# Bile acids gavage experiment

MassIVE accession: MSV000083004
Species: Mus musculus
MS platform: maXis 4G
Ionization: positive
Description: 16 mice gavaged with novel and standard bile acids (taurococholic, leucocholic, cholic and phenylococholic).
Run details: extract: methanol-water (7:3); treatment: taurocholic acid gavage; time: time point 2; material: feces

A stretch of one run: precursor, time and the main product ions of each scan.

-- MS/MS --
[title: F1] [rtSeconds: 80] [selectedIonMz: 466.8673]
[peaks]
143.0351=16
147.0815=11
165.0597=19
178.0401=9
187.0487=9
195.0784=11
210.0901=9
226.1126=8
227.1026=12
242.1393=10
243.0399=10
253.0708=9
260.1157=9
271.0806=9
271.1128=9
293.9586=9
314.8564=11
319.1919=8
337.2027=14
352.8692=9
353.8648=9
363.1200=10
368.8824=36
368.9463=9
370.8814=100
371.8889=21
372.8905=11
388.8564=10
388.8921=68
389.8915=25
390.8929=20
393.2340=9
428.8502=11
446.8542=14
465.1566=16
465.1904=8

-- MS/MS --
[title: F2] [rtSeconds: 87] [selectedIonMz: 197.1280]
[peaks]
78.0482=6
96.0488=9
103.0604=5
105.0605=6
107.0095=5
116.9797=5
123.0506=6
129.0671=6
131.0006=10
136.9437=6
138.9670=7
150.9815=6
156.9639=10
165.0558=9
170.9213=6
174.9746=100
175.9697=6
176.9792=26
188.0390=7
188.9752=6
192.9816=28
194.9672=6
194.9876=8

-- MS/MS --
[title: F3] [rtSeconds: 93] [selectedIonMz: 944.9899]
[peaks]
325.2061=87
714.2831=85
738.4257=100

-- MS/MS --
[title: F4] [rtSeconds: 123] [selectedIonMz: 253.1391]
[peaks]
84.9667=7
105.0697=6
111.0624=6
115.0593=6
122.0842=6
123.0657=7
124.0396=6
130.0676=7
145.0652=8
145.0958=7
170.9339=6
180.9266=5
198.9265=19
206.0851=7
216.9433=17
217.9357=10
218.9426=6
219.9417=8
234.9061=6
234.9496=100
235.9463=13
236.9222=6
236.9548=11
250.1191=6

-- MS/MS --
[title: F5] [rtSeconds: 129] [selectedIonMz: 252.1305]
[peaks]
93.0630=6
95.0535=8
110.9763=7
119.0596=6
120.9620=6
130.0688=10
133.0294=6
134.9404=9
141.0229=7
145.0681=5
148.0737=6
155.0586=6
171.9866=6
174.9840=12
180.9194=12
181.0448=6
185.9306=6
188.9851=5
198.9281=37
203.0855=6
216.9415=17
217.9301=7
234.9525=100
235.9505=15
236.9421=8
249.8336=7

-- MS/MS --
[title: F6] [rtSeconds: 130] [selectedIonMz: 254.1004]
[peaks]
109.0539=7
110.0781=7
121.0672=7
125.0748=6
132.0848=6
134.1022=8
139.9900=6
144.0806=5
145.0666=10
145.9982=6
147.0970=6
148.0766=7
150.9730=6
151.9084=7
152.0705=6
163.1012=8
164.1114=7
168.9771=10
174.9835=11
175.1302=9
180.9187=9
181.0350=8
192.9429=11
198.9314=25
200.0418=6
200.8911=6
200.9168=5
204.9382=7
205.9375=6
209.9204=6
210.0176=6
216.9345=8
218.9369=7
234.9503=100
235.9477=12
236.9514=20

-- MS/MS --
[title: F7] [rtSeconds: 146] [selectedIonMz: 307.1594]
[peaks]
84.0487=9
100.0795=62
104.0572=16
110.0751=33
111.0718=11
112.0846=9
120.0837=19
128.0748=15
130.0880=18
137.1112=64
138.1132=15
149.0617=9
155.1191=10
156.0801=23
203.1214=11
220.0874=15
220.1181=20
220.1797=20
221.0953=10
221.1674=26
222.1994=10
227.8853=9
249.0995=14
255.0343=11
259.1629=15
262.1913=23
263.9093=9
264.2078=100
265.2145=11
266.1205=10
266.1843=35
267.1096=19
290.1856=15
291.1711=9
294.1188=11
301.0672=9

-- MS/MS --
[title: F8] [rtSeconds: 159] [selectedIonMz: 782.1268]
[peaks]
113.0622=6
117.0755=11
123.0623=5
143.0778=6
144.0822=100
145.0880=20
161.1092=17
162.1192=6
168.0667=6
170.0839=5
186.0674=5
188.0915=6
196.0687=6
212.0775=5
234.0601=6
238.1113=6
254.0144=6
310.0814=6
343.1512=5
428.1744=6
443.1590=5
456.2264=5
471.0948=5
495.6984=5
504.1948=5
515.6632=5
516.6897=8
531.0435=5
536.5759=6
539.6860=6
543.3242=6
607.2644=6
622.0262=21
635.1005=5
699.6846=6
774.1515=6

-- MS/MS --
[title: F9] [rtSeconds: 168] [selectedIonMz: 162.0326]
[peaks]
79.0628=4
89.0435=37
90.0407=8
91.0589=8
93.0604=6
100.0238=7
106.0685=4
107.0518=4
114.0350=5
116.0526=100
116.9706=5
117.0568=21
123.0523=6
126.0345=4
133.0545=6
134.0624=46
143.0397=25
144.0463=58
146.0646=6
147.0660=6
148.0419=5

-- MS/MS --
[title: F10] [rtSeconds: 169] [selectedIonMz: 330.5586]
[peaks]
116.0556=1
134.0628=4
144.0485=2
162.0567=100
163.0603=7
164.0700=4
190.0510=1
200.0036=1
202.0178=2
208.0610=21
209.0642=2
210.0515=1
218.0150=1
220.0292=5
228.0562=3
236.0217=3
237.0270=1
238.0394=11
239.0300=1
246.0065=12
254.0340=10
255.0333=1
256.0468=17
257.0498=2
264.0188=10
265.0209=1
282.0285=45
283.0330=6
284.0230=1
286.0246=2
300.0385=17
301.0419=3
316.1195=2

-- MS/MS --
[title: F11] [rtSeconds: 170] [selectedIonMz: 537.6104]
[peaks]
162.0575=28
163.0608=2
190.0502=15
191.0502=1
208.0613=100
209.0642=13
251.1155=1
264.0178=2
282.0277=11
283.0353=1
294.2176=1
300.0372=2
329.1569=1
439.0598=1
440.2562=1
453.0577=46
454.0607=10
455.0609=2
457.0818=3
471.0686=24
472.0704=6
473.0774=1

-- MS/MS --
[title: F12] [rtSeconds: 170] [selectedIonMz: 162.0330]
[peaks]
79.0398=2
88.0355=2
89.0431=26
92.0061=2
101.0414=2
105.0116=2
106.0685=6
107.0522=19
108.0452=2
115.0441=2
116.0529=100
117.0586=23
119.0272=2
119.0452=3
126.0439=3
128.0282=2
132.0430=2
133.0569=5
134.0632=53
135.0665=5
143.0385=4
144.0472=50
145.0524=7
146.0636=3
148.0406=3
160.0343=3

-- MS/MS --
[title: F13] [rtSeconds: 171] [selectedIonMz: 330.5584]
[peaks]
134.0623=4
144.0467=3
162.0570=100
163.0607=8
164.0602=1
174.0266=1
190.0513=8
202.0203=5
208.0287=1
208.0609=9
209.0655=1
210.0445=4
220.0287=3
228.0546=5
236.0240=1
238.0386=9
239.0421=1
246.0079=12
254.0337=8
256.0489=21
257.0536=2
264.0176=15
265.0211=2
282.0281=66
283.0308=9
284.0285=1
300.0370=12
305.0433=1

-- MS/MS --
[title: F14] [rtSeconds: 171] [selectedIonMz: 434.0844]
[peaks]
162.0569=35
163.0605=4
190.0510=14
191.0539=1
208.0610=25
209.0653=3
230.0425=100
246.0089=3
248.0514=1
264.0172=4
282.0278=22
283.0323=3
300.0380=5

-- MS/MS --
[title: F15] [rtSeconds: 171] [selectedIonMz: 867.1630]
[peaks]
208.0602=8
209.0638=2
282.0264=1
453.0588=100
454.0618=23
455.0614=3
457.0527=2
471.0693=37
472.0730=10
473.0749=2
494.0869=2
660.1135=3
661.1194=1
698.0605=2
699.0634=1

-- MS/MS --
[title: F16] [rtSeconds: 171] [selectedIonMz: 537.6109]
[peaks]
162.0570=44
163.0596=6
190.0512=36
191.0547=3
208.0613=100
209.0633=12
210.0661=2
264.0168=3
282.0279=13
283.0290=2
300.0403=2
331.0610=1
440.2529=1
453.0589=78
454.0616=19
455.0644=2
457.0528=2
471.0686=32
472.0728=8
473.0716=2

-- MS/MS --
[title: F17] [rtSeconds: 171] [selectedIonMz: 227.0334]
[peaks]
89.0426=2
93.0576=2
106.0701=1
116.0527=14
117.0574=1
124.0447=2
132.0392=2
134.0623=10
135.0633=2
136.0786=4
144.0480=22
145.0500=2
148.0425=6
162.0565=100
163.0574=13
172.0108=4
173.0181=2
174.0228=8
175.0274=2
183.0190=2
184.0057=2
190.0190=3
192.0322=7
200.0064=2
202.0213=7
203.0133=2
208.0309=8
209.0381=1
210.0417=24
211.0515=2
211.0941=1
212.0257=1
220.0320=9
222.0337=1
224.0203=2
224.0500=1

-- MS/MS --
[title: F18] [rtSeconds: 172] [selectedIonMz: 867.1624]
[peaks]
162.0564=1
190.0521=1
208.0604=8
209.0650=1
282.0264=2
453.0584=100
454.0617=19
455.0644=4
471.0696=34
472.0758=9
473.0709=1
494.0869=1
660.1114=2
698.0679=1

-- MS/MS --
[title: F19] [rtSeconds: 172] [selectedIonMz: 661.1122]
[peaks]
162.0567=16
163.0607=1
175.1204=2
190.0509=9
191.0515=2
208.0604=15
209.0651=5
216.1467=1
230.0384=2
230.0754=1
246.0068=8
254.1426=2
256.0409=1
264.0183=12
281.9741=2
282.0275=78
283.0335=10
284.0368=2
286.0177=1
291.0937=1
300.0399=16
305.0450=3
351.1227=1
435.0494=2
453.0591=100
453.1878=1
454.0629=19
454.1517=1
454.1733=2
455.0594=6
460.0919=1
471.0681=33
472.0689=8
473.0750=1
499.1131=1
527.0264=1

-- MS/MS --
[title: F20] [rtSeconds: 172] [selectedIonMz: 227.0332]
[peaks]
85.0370=2
89.0436=2
92.0568=2
106.0686=3
116.0532=19
119.0527=3
120.0494=2
134.0627=19
136.0814=4
144.0459=18
145.0554=3
146.0616=3
148.0390=2
162.0569=100
163.0597=11
172.0087=3
172.0543=2
173.0117=2
174.0253=5
184.0069=3
184.9711=3
185.0114=3
192.0347=7
200.0005=7
201.0369=2
202.0152=7
207.0212=3
208.0261=7
209.0389=3
209.9475=2
210.0442=18
211.0349=2
218.0117=5
220.0285=17
223.0173=2
225.0305=2

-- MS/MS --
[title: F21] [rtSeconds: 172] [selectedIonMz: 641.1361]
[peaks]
162.0561=17
163.0615=2
190.0515=18
191.0545=1
208.0614=100
209.0645=14
230.0431=22
248.0973=1
282.0297=2
318.1501=1
331.0152=1
434.1866=2
437.0821=5
438.0866=2
438.1658=1
453.0586=57
454.0624=11
455.0771=2
461.1536=1
468.2080=1
471.0669=21
472.0685=3
473.0749=2
622.2754=1
638.2761=1
638.3226=1

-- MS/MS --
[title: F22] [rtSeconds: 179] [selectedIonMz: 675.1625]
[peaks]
113.0239=6
136.0761=8
138.0583=8
146.0782=6
159.0295=7
162.0559=100
163.0616=8
175.0847=5
184.0413=12
193.1043=5
198.1213=5
213.1273=10
229.0858=5
231.1766=5
247.1465=6
253.0286=5
267.1769=5
275.9945=8
282.0370=6
303.1494=5
323.0889=5
338.0847=95
339.0879=10
340.1638=5
342.1518=6
359.1082=5
382.0585=5
406.0813=5
407.0554=6
422.1570=6
438.2172=6
469.1650=5
487.5034=5
553.2855=5
585.1784=6
673.3337=5

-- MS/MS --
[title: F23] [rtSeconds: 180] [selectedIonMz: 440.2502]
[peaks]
84.0869=9
107.0544=39
110.0731=12
112.1164=12
123.0438=11
143.1181=8
147.0455=22
162.0624=8
164.1114=8
172.0442=8
175.1243=9
176.0770=7
177.0552=12
198.1293=7
204.1023=13
205.1362=13
213.1054=7
229.1500=7
232.1530=13
233.0488=7
245.1330=11
245.1608=10
246.1118=51
247.1167=17
253.0832=58
254.0847=15
256.0580=9
352.1543=100
353.1576=34
369.1814=54
370.1822=24
423.2254=29
424.1820=8
424.2322=11
437.2369=8
440.2524=39

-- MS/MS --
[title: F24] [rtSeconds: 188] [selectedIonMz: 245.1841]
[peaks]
77.0447=11
84.0865=30
91.0587=26
103.0581=38
104.0666=14
105.0746=8
107.0520=16
112.1141=14
113.0743=15
119.0552=14
120.0595=10
121.0657=10
129.1482=7
131.0532=31
135.0466=10
141.0736=11
145.0690=7
146.0665=7
152.0661=7
153.0755=7
154.0793=19
155.1215=77
156.0844=8
157.0713=9
165.0719=14
167.0847=16
168.0846=8
178.0778=25
179.0866=20
181.0676=28
182.0721=31
207.0850=16
210.0674=61
224.0851=9
225.0918=100
238.0398=14

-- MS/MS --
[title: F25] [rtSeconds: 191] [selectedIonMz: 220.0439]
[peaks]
84.0882=9
91.0597=4
100.0792=3
104.0526=5
118.0650=8
120.0847=8
121.0929=5
128.0323=7
128.0514=30
129.0762=5
130.0593=4
132.0473=18
134.0635=5
134.9444=5
142.0708=5
146.0620=100
147.0652=20
151.0853=4
162.0591=5
169.9931=4
174.9815=7
184.0068=17
186.0245=7
192.0097=3
193.9909=5
202.0176=25
204.0359=13
208.0330=4
208.1499=4
209.0403=3
210.0327=3
212.0009=5
217.9854=6

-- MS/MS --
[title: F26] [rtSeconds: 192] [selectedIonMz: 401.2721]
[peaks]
86.1025=14
100.0782=4
110.0795=2
118.0802=2
128.0508=8
132.0419=2
141.1010=3
146.0621=100
147.0677=10
154.1585=2
162.0603=4
167.1568=9
168.1391=6
174.0550=10
185.1657=3
186.0178=3
189.1277=7
192.0650=11
195.1506=9
196.1308=3
199.1820=7
202.0201=2
213.1609=26
214.0508=14
220.0277=6
221.0135=2
222.0457=8
230.0136=12
238.0384=13
240.0531=12
248.0227=7
249.0302=3
266.0336=55
267.0361=6
284.0422=7
298.2514=3

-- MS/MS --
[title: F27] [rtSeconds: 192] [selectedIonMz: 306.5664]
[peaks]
118.0690=1
128.0527=7
132.0476=1
146.0622=100
147.0657=9
174.0553=5
184.0099=2
186.0223=3
192.0672=3
194.0488=1
202.0168=3
204.0335=1
220.0294=5
222.0450=6
230.0125=7
238.0389=22
239.0424=2
240.0544=22
241.0567=2
248.0227=9
249.0260=1
256.0540=1
258.0625=2
266.0331=44
267.0381=5
268.0356=1
284.0437=8
285.0482=1

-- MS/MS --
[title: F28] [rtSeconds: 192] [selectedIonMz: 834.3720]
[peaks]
173.1331=6
177.0562=5
213.1244=7
214.0461=100
215.0514=7
236.0278=7
269.2180=6
299.1215=5
313.1308=10
331.1376=5
378.1407=5
386.1205=5
421.0726=9
428.1893=6
437.0514=9
449.0560=14
450.0692=7
452.0676=9
453.0326=6
453.0860=5
453.1645=5
454.0862=5
458.2614=5
469.0220=5
495.2943=30
496.2879=6
499.1789=7
528.1467=5
537.1940=5
539.2224=9
640.2861=5
641.3102=7
641.5366=6
644.0165=17
644.3436=5
817.3537=9

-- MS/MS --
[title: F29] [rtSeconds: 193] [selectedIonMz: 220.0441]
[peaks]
71.0145=2
86.1020=3
92.9539=2
104.0538=2
106.0665=2
110.0978=2
118.0638=6
119.0872=2
120.0838=3
128.0520=19
129.0547=8
132.0456=12
133.0500=4
146.0291=3
146.0619=100
147.0660=3
150.0287=2
162.0549=2
165.9935=2
174.0243=3
174.0610=2
174.9940=2
176.0483=2
184.0103=9
186.0212=2
192.0085=3
192.0335=3
194.9624=2
202.0204=12
202.1296=2
204.0326=4
204.1273=2
209.0608=2
210.0210=3
212.0565=2
217.9933=2

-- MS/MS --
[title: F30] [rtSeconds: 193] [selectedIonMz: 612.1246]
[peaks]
86.1008=2
136.0769=2
146.0634=8
147.0425=1
168.0729=1
174.0598=3
186.0229=1
187.1446=2
192.0663=5
213.1202=1
222.0435=1
227.1081=1
230.0129=10
231.0199=3
240.0518=5
241.0584=1
244.1046=1
248.0233=19
249.0269=1
257.0257=1
266.0337=100
267.0360=11
268.0358=2
284.0429=21
284.1200=1
285.0496=3
285.0953=1
289.0487=2
321.0603=2
421.0690=85
422.0736=17
422.1549=1
423.0771=4
439.0140=2
439.0796=27
440.0823=10

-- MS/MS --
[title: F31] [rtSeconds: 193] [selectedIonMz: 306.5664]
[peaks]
107.0500=2
120.0835=2
128.0536=7
135.0823=2
146.0622=100
147.0640=12
148.0699=2
156.0789=2
163.0883=2
164.0764=2
170.0882=2
174.0554=9
184.0099=5
186.0241=7
187.0343=2
192.0649=5
202.0168=2
204.0348=3
220.0300=10
222.0457=6
223.0523=3
224.0762=2
230.0089=12
236.0525=2
238.0380=33
239.0370=3
240.0530=29
248.0219=6
256.0468=2
259.0661=3
266.0316=66
267.0341=9
270.0261=3
277.1805=2
284.0420=4
285.0458=2

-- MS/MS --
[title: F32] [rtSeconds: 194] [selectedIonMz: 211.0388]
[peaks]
84.9658=3
91.0611=3
97.9751=3
103.0612=3
104.0497=3
118.0674=10
120.0842=5
121.0142=4
128.0518=37
129.0556=9
138.0299=3
145.0609=4
146.0630=100
147.0168=3
147.0656=14
148.9994=3
163.0732=3
164.1348=4
168.0463=3
174.0278=4
175.0254=3
178.8794=3
184.0058=17
185.0106=5
186.0312=5
187.0400=3
192.0356=4
193.0866=3
202.0150=15
204.0338=10

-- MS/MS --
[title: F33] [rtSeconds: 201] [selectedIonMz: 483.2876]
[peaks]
120.0870=5
128.0745=6
130.0744=5
133.1076=5
135.1133=5
136.0722=5
143.0850=5
145.0311=8
173.1290=7
177.0579=11
178.0881=6
178.1247=5
182.0543=5
183.1086=5
185.1535=5
188.0755=5
188.1451=6
196.0589=6
197.1293=7
201.1309=7
206.1160=20
217.0911=6
228.1338=6
234.1170=7
251.0875=7
253.1413=100
254.1463=15
272.0737=5
277.1940=7
285.1022=6
324.0762=8
325.1364=8
365.1136=5
466.2740=5
469.2353=7
480.2481=20

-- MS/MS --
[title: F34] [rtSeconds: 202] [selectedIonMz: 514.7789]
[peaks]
86.1007=23
143.1188=48
171.1153=70
175.1235=16
185.1290=18
187.1120=13
206.1182=63
215.1347=15
217.1368=38
223.1401=14
245.1343=20
249.1200=15
254.1521=16
255.1471=23
261.0919=15
265.1532=27
266.1534=15
272.1683=28
277.1900=72
278.1344=15
278.1910=17
283.1677=18
284.1956=39
294.2134=100
295.2256=14
331.1978=13
348.2205=14
386.2115=20
387.2174=16
425.2024=15
458.2227=20
485.2776=24
496.2738=36
497.2787=13
498.2672=16
513.2672=12

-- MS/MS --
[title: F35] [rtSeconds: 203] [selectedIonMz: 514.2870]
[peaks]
86.1010=10
116.0737=9
120.0872=7
143.1216=7
168.0724=6
169.1369=11
171.1152=8
206.1191=50
215.1366=8
217.1378=11
223.1436=12
234.1200=7
250.1545=6
253.1584=6
255.1467=13
269.1621=7
275.1314=9
276.1422=11
277.1514=9
277.1915=67
278.1346=11
278.1880=10
279.1351=13
293.1452=9
294.2151=60
295.2200=13
309.1427=7
335.1586=7
348.2261=19
367.2319=7
425.2157=6
479.2517=8
485.2872=8
496.2696=21
497.2673=8
514.2903=100

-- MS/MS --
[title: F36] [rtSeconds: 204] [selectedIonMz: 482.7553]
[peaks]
86.1013=6
130.0936=5
136.0748=10
159.0963=9
165.0593=9
170.0631=6
175.1160=6
187.1449=100
188.1518=13
199.1783=9
203.0936=7
211.1438=8
212.0699=8
213.0908=5
213.1281=5
215.1387=65
216.1453=8
223.1053=13
227.1702=5
229.1544=6
234.1048=9
237.1324=6
239.1443=14
251.0930=5
274.1596=6
283.0909=6
300.1125=9
310.1996=5
321.1521=6
366.1302=7
425.2128=16
425.2551=5
426.2115=5
445.1643=8
481.2230=8
481.2548=5

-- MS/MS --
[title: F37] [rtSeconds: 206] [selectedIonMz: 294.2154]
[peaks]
81.0341=3
84.0864=5
91.0572=4
98.9637=3
100.0809=11
107.0535=100
108.0567=5
112.1175=7
115.0611=4
118.0715=5
120.0819=4
121.0684=10
130.0623=4
133.0697=3
137.0641=8
142.0167=4
146.0635=5
147.0058=3
154.0663=3
158.9291=4
159.0119=4
169.1053=3
173.0665=4
181.0429=4
181.1017=5
183.0502=5
190.0573=4
198.0383=5
206.1169=46
207.1210=14
231.1849=3
241.0387=6
246.0411=3
251.0907=4
257.0789=4
279.0164=4

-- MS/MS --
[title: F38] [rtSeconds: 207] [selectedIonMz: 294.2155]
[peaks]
84.0898=7
91.0548=6
100.0803=7
107.0532=100
108.0531=10
115.0480=6
118.0706=13
119.0840=8
120.0836=10
123.0484=11
130.0416=7
136.0604=6
136.0849=6
149.0653=14
152.0173=8
177.1267=13
181.1069=8
182.0664=6
186.0726=7
187.0110=16
187.0361=9
188.0099=6
193.0426=9
200.0687=7
205.0830=7
206.1177=39
207.1149=9
211.1115=7
213.0525=7
219.0845=8
223.0324=24
227.0162=7
232.0373=8
238.0468=6
241.0388=8
279.0642=12

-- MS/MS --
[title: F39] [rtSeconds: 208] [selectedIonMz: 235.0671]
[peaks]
77.0454=5
84.0859=5
97.0305=5
100.0808=8
107.0348=5
107.0534=21
111.0525=5
116.0733=6
117.0273=6
120.0940=5
122.0403=10
123.0469=11
128.0630=11
130.0653=12
133.0321=6
137.0620=100
138.0685=9
149.0621=21
153.1081=5
159.0688=5
161.0642=7
173.0804=5
175.0789=6
176.0259=7
180.0096=6
187.0835=5
198.9343=5
199.8789=5
202.0279=5
203.0243=8
205.0194=7
206.1121=8
214.1460=5
216.9430=5
222.1018=7
229.0387=7

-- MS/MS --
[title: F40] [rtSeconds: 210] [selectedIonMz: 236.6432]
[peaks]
77.0463=11
84.0845=6
99.0777=6
100.0821=6
107.0525=73
108.0587=10
113.9656=6
118.0589=6
122.0398=18
123.0960=6
128.0658=8
132.0749=7
132.9560=5
133.0687=6
133.1002=6
137.0626=100
138.0667=21
139.0585=7
142.0018=5
142.1489=7
149.0096=7
149.0629=6
158.0375=6
158.0721=5
158.9899=7
165.1341=7
173.0912=6
186.9916=6
198.9186=7
205.0682=6
206.1171=35
207.1224=9
223.0384=5
230.9849=5
231.0630=5
234.9540=10
